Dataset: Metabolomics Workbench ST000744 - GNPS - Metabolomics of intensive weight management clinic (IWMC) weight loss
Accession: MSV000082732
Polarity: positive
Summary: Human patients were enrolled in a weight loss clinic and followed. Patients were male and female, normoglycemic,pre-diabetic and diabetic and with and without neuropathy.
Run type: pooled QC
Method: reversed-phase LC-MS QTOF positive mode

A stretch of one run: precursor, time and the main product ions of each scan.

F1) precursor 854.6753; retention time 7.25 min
184.072 ... 0.11 | 753.571 ... 0.02 | 796.622 ... 1.00 | 854.666 ... 0.33

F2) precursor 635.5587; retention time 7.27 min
263.237 ... 0.02 | 336.262 ... 0.04 | 337.275 ... 0.40 | 338.278 ... 0.47 | 339.291 ... 0.05 | 340.290 ... 0.06 | 544.482 ... 0.02 | 600.507 ... 1.00 | 618.517 ... 0.73

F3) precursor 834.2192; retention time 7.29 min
184.075 ... 0.05 | 207.032 ... 0.01 | 223.065 ... 0.04 | 266.997 ... 0.04 | 281.052 ... 0.07 | 297.084 ... 0.02 | 341.020 ... 0.08 | 355.070 ... 0.23 | 371.103 ... 0.30 | 429.088 ... 0.12 | 445.123 ... 0.15 | 447.100 ... 0.02 | 519.147 ... 0.01 | 521.131 ... 0.01 | 650.583 ... 0.13 | 651.587 ... 0.23 | 774.573 ... 0.12 | 775.580 ... 0.37 | 831.980 ... 0.01 | 832.041 ... 0.01 | 834.225 ... 1.00

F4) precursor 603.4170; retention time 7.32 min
262.248 ... 0.17 | 585.495 ... 1.00

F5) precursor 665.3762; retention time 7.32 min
159.081 ... 0.05 | 215.142 ... 0.11 | 241.062 ... 0.03 | 259.080 ... 0.02 | 271.200 ... 0.06 | 279.117 ... 0.06 | 305.033 ... 0.07 | 315.136 ... 0.02 | 335.164 ... 0.03 | 361.089 ... 0.03 | 437.376 ... 0.06 | 485.271 ... 0.03 | 493.207 ... 0.03 | 503.290 ... 0.03 | 511.196 ... 0.07 | 567.269 ... 0.39 | 605.319 ... 0.40 | 623.328 ... 1.00 | 623.383 ... 0.03 | 630.535 ... 0.05 | 647.582 ... 0.02 | 647.602 ... 0.02 | 648.549 ... 0.14 | 648.587 ... 0.05 | 665.376 ... 0.40

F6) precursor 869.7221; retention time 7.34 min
184.072 ... 0.18 | 811.596 ... 0.06 | 811.666 ... 1.00 | 869.718 ... 0.16

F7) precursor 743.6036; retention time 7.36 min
184.070 ... 0.11 | 185.081 ... 0.04 | 364.357 ... 0.05 | 375.205 ... 0.03 | 469.355 ... 0.04 | 580.538 ... 0.12 | 584.576 ... 0.34 | 584.602 ... 0.03 | 602.530 ... 0.11 | 602.588 ... 1.00 | 682.546 ... 0.17 | 700.486 ... 0.10 | 700.512 ... 0.07 | 708.580 ... 0.06 | 725.565 ... 0.04 | 725.609 ... 0.09 | 725.634 ... 0.05

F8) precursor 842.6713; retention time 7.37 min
184.072 ... 0.40 | 302.145 ... 0.03 | 564.449 ... 0.04 | 659.555 ... 0.04 | 662.651 ... 0.07 | 782.542 ... 0.04 | 783.527 ... 0.24 | 783.582 ... 0.04 | 784.584 ... 0.68 | 786.603 ... 1.00 | 786.689 ... 0.03 | 816.658 ... 0.09 | 824.712 ... 0.03 | 836.609 ... 0.07 | 839.925 ... 0.02 | 840.046 ... 0.03

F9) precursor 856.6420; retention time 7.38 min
184.073 ... 0.14 | 796.641 ... 0.03 | 797.520 ... 0.02 | 797.610 ... 0.02 | 798.633 ... 0.63 | 856.645 ... 1.00

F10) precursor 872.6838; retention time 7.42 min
184.073 ... 0.12 | 814.634 ... 1.00

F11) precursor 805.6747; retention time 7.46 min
184.072 ... 0.15 | 185.077 ... 0.01 | 414.281 ... 0.01 | 622.487 ... 0.01 | 622.608 ... 0.01 | 664.577 ... 0.01 | 746.490 ... 0.01 | 746.585 ... 0.01 | 746.613 ... 0.01 | 747.607 ... 0.04 | 796.630 ... 0.01 | 805.670 ... 1.00

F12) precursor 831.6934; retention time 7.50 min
184.073 ... 0.16 | 185.076 ... 0.01 | 773.648 ... 0.24 | 829.035 ... 0.01 | 831.683 ... 1.00
